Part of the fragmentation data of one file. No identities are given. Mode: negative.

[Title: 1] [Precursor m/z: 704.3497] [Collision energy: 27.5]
m/e,Relative intensity
61.9883,100

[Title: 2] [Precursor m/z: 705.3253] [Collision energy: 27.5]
m/e,Relative intensity
61.9883,100
71.0139,8
209.1183,15
211.1329,7
223.1337,22
227.1290,5
459.2224,9
705.3278,8

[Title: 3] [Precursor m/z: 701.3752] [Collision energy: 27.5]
m/e,Relative intensity
59.0138,6
183.1389,5
211.1338,100
212.1373,6
447.2232,7

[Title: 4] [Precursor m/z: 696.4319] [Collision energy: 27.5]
m/e,Relative intensity
61.9883,100

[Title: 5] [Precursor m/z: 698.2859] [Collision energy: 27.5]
m/e,Relative intensity
61.9883,100
207.1029,6
255.2329,11

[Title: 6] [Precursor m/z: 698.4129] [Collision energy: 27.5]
m/e,Relative intensity
61.9883,100
201.1129,5

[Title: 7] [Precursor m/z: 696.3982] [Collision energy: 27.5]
m/e,Relative intensity
61.9883,100
633.3796,4

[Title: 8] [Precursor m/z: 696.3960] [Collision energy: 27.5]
m/e,Relative intensity
61.9883,100

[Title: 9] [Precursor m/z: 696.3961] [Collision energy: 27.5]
m/e,Relative intensity
61.9883,100
309.2068,4

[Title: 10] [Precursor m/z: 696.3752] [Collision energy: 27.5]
m/e,Relative intensity
61.9883,100

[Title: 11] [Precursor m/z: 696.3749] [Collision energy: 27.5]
m/e,Relative intensity
61.9883,100

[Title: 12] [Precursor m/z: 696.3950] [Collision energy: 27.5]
m/e,Relative intensity
61.9883,100
171.1026,5
255.2329,5
277.2170,4

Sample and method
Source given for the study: Nyssa sinensis
MS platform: Q Exactive
Dataset: Reference metabolome of Nyssa sinensis, several tissues, redundant spectra removed
